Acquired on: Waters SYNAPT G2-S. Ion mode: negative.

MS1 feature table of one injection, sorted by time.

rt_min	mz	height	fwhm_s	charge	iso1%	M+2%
3.33	263.067	1.5e3	5	-	-	-
3.33	174.041	8.6e2	7	-	-	-
3.33	345.071	8.5e2	4	-	-	-
3.33	363.126	5.5e2	6	-	-	-
3.35	254.926	5.8e2	10	-	-	-
3.35	588.898	5.0e2	14	-	-	-
3.38	290.187	3.3e3	11	1	27	-
3.38	128.018	5.4e2	13	-	-	-
3.40	497.014	5.1e2	21	-	-	-
3.42	678.993	7.7e2	24	-	-	-
3.42	408.048	6.1e2	22	-	-	-
3.45	181.050	1.6e3	4	-	-	-
3.45	163.041	7.3e2	5	-	-	-
3.47	611.005	1.1e3	21	-	-	-
3.47	746.980	5.3e2	25	-	-	-
3.51	291.098	1.4e3	5	-	-	-
3.51	156.067	5.0e2	17	-	-	-
3.53	274.019	9.5e2	8	-	-	-
3.55	158.082	2.0e3	16	-	-	-
3.55	242.078	4.9e2	9	-	-	-
3.56	672.975	5.5e2	19	-	-	-
3.58	362.207	9.6e2	7	1	22	-
3.58	259.112	5.7e2	8	-	-	-
3.60	543.019	1.6e3	20	1	26	-
3.62	475.032	2.4e3	21	1	20	-
3.62	401.027	1.4e3	18	1	19	-
3.62	429.026	1.3e3	21	1	28	-
3.62	537.002	8.6e2	22	-	-	-
3.62	469.015	7.7e2	21	1	36	-
3.62	490.997	5.0e2	13	-	-	-
3.63	407.044	3.2e3	21	-	-	-
3.63	130.066	9.5e2	16	-	-	-
3.63	587.109	8.3e2	5	1	50	-
3.63	423.009	7.4e2	19	1	29	-
3.63	604.988	5.5e2	20	-	-	-
3.63	349.012	5.0e2	16	-	-	-
3.65	565.128	5.0e3	6	1	24	-
3.65	655.225	4.9e3	3	-	-	-
3.65	159.093	4.4e3	6	1	13	-
3.65	633.116	3.7e3	6	-	-	-
3.65	142.066	3.3e3	7	1	18	-
3.65	190.051	3.2e3	22	-	-	-
3.65	287.035	3.0e3	19	1	21	-
3.65	333.040	2.8e3	18	1	20	-
3.65	361.039	2.7e3	20	1	20	-
3.65	261.041	2.6e3	9	-	-	-
3.65	723.212	2.6e3	5	-	-	-
3.65	339.057	2.5e3	21	1	18	-
3.65	791.199	2.1e3	5	-	-	-
3.65	519.122	1.8e3	6	1	34	-
3.65	315.096	1.8e3	7	1	19	-
3.65	384.153	1.8e3	6	1	18	-
3.65	701.102	1.7e3	9	1	33	-
3.65	491.125	1.4e3	5	-	-	-
3.65	74.025	1.3e3	8	-	-	-
3.65	446.100	1.3e3	6	-	-	-
3.65	769.090	1.2e3	7	-	-	-
3.65	559.110	1.1e3	5	1	34	-
3.65	263.038	1.0e3	7	-	-	-
3.65	446.135	1.0e3	5	-	-	-
3.65	445.122	1.0e3	5	-	-	-
3.65	627.098	9.7e2	6	1	27	-
3.65	355.022	8.3e2	20	-	-	-
3.65	695.088	8.3e2	6	1	32	-
3.65	438.075	7.9e2	5	-	-	-
3.65	487.112	7.3e2	4	-	-	-
3.65	473.118	6.7e2	4	-	-	-
3.65	927.170	6.6e2	6	-	-	-
3.65	186.056	6.1e2	8	-	-	-
3.65	837.077	6.0e2	10	-	-	-
3.65	221.092	5.1e2	6	-	-	-
3.65	513.109	5.0e2	8	-	-	-
3.65	717.195	5.0e2	3	-	-	-
3.67	507.182	3.9e3	5	1	16	-
3.67	575.169	9.5e2	6	-	-	-
3.70	199.088	1.2e3	6	1	12	-
3.70	299.047	7.7e2	7	-	-	-
3.70	283.117	5.2e2	15	-	-	-
3.70	711.145	5.1e2	5	-	-	-
3.71	410.155	1.3e3	5	-	-	-
3.71	427.131	5.6e2	11	-	-	-
3.73	415.183	6.8e2	7	-	-	-
3.75	237.979	6.7e2	4	-	-	-
3.78	405.142	1.4e3	4	-	-	-
3.78	309.088	5.8e2	16	-	-	-
3.80	220.028	4.2e3	4	-	-	-
3.80	288.015	2.1e3	4	-	-	-
3.80	142.051	1.6e3	5	-	-	-
3.80	331.944	6.8e2	4	-	-	-
3.80	263.101	6.8e2	14	-	-	-
3.80	524.128	6.4e2	4	-	-	-
3.80	418.090	6.3e2	12	-	-	-
3.82	147.033	7.6e2	17	-	-	-
3.83	585.213	9.3e2	11	-	-	-
3.83	547.044	6.2e2	11	-	-	-
3.83	191.055	5.4e2	6	-	-	-
3.85	417.086	4.1e3	12	-	-	-
3.85	485.073	2.3e3	12	1	17	-
3.85	563.228	2.0e3	5	-	-	-
3.85	343.082	1.9e3	14	-	-	-
